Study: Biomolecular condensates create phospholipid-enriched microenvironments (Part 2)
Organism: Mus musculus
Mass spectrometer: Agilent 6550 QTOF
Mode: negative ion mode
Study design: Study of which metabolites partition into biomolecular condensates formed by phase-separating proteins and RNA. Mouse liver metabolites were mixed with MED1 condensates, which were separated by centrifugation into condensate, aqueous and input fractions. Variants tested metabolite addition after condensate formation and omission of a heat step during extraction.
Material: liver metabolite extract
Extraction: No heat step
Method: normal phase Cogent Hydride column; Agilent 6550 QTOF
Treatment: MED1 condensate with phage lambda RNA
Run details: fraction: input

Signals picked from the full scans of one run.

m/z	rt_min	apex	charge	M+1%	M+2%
641.599	1.60	1.6e4	-	-	-
452.277	1.60	1.5e4	-	-	-
697.661	1.60	1.2e4	-	-	-
92.928	1.62	3.4e4	-	-	-
172.958	1.62	2.7e4	-	-	-
212.930	1.62	1.5e4	-	-	-
381.007	1.62	1.5e4	-	-	-
383.009	1.62	1.2e4	-	-	-
140.978	1.64	2.7e4	-	-	-
215.067	1.64	1.8e4	-	-	-
286.912	1.64	1.4e4	-	-	-
89.970	1.64	1.2e4	-	-	-
329.008	1.64	9.1e3	-	-	-
489.344	1.65	3.5e4	-	-	-
142.974	1.65	3.1e4	-	-	-
245.103	1.65	2.6e4	-	-	-
205.035	1.65	1.7e4	-	-	-
198.955	1.67	2.7e4	-	-	-
629.333	1.67	2.0e4	-	-	-
87.972	1.67	1.7e4	-	-	-
195.977	1.67	1.5e4	-	-	-
955.980	1.67	1.4e4	-	-	-
268.901	1.67	1.2e4	-	-	-
193.981	1.67	1.1e4	-	-	-
218.942	1.69	2.7e4	-	-	-
336.899	1.69	1.4e4	-	-	-
220.939	1.70	2.0e4	-	-	-
469.135	1.72	3.7e4	-	-	-
452.072	1.72	3.6e4	-	-	-
302.054	1.72	3.1e4	-	-	-
94.981	1.72	2.8e4	-	-	-
325.070	1.72	2.7e4	-	-	-
588.216	1.72	2.3e4	-	-	-
218.078	1.74	4.4e4	-	-	-
335.002	1.74	3.7e4	-	-	-
320.987	1.74	3.5e4	-	-	-
458.108	1.74	3.3e4	-	-	-
352.996	1.74	3.3e4	-	-	-
255.088	1.74	3.0e4	-	-	-
367.005	1.74	2.6e4	-	-	-
385.002	1.74	2.4e4	-	-	-
804.359	1.74	2.3e4	-	-	-
264.999	1.74	2.1e4	-	-	-
297.004	1.74	1.7e4	-	-	-
301.000	1.74	1.6e4	-	-	-
182.012	1.74	1.3e4	-	-	-
454.015	1.74	1.2e4	-	-	-
777.359	1.75	2.8e4	-	-	-
157.863	1.75	2.4e4	-	-	-
154.869	1.75	2.2e4	-	-	-
399.009	1.75	2.0e4	-	-	-
775.241	1.75	1.9e4	-	-	-
859.286	1.75	1.7e4	-	-	-
156.866	1.75	1.3e4	-	-	-
735.023	1.75	1.2e4	-	-	-
198.994	1.75	1.1e4	-	-	-
562.018	1.75	1.1e4	-	-	-
317.017	1.77	3.4e4	-	-	-
281.248	1.77	1.9e4	-	-	-
293.000	1.77	1.8e4	-	-	-
41.002	1.77	1.7e4	-	-	-
827.213	1.77	1.6e4	-	-	-
739.022	1.77	1.2e4	-	-	-
209.993	1.77	1.2e4	-	-	-
226.002	1.77	1.2e4	-	-	-
717.021	1.77	1.1e4	-	-	-
456.014	1.77	1.1e4	-	-	-
809.031	1.77	1.0e4	-	-	-
767.025	1.77	1.0e4	-	-	-
452.013	1.77	1.0e4	-	-	-
126.905	1.78	1.8e4	-	-	-
511.012	1.78	1.5e4	-	-	-
589.018	1.78	1.4e4	-	-	-
497.019	1.78	1.3e4	-	-	-
418.014	1.78	1.2e4	-	-	-
119.035	1.78	1.1e4	-	-	-
751.021	1.78	1.1e4	-	-	-
773.026	1.78	1.1e4	-	-	-
636.022	1.78	1.1e4	-	-	-
696.026	1.78	1.0e4	-	-	-
690.019	1.78	1.0e4	-	-	-
140.984	1.80	2.6e4	-	-	-
636.084	1.80	1.8e4	-	-	-
621.022	1.80	1.5e4	-	-	-
844.330	1.80	1.2e4	-	-	-
789.032	1.82	1.1e4	-	-	-
763.024	1.82	1.1e4	-	-	-
689.013	1.83	1.9e4	-	-	-
326.025	1.83	1.8e4	-	-	-
304.006	1.83	1.3e4	-	-	-
255.017	1.83	1.2e4	-	-	-
693.021	1.83	1.2e4	-	-	-
444.013	1.83	1.2e4	-	-	-
449.011	1.85	1.7e4	-	-	-
365.009	1.85	1.6e4	-	-	-
297.000	1.85	1.5e4	-	-	-
559.012	1.85	1.5e4	-	-	-
657.023	1.85	1.3e4	-	-	-
775.024	1.85	1.0e4	-	-	-
777.026	1.85	1.0e4	-	-	-
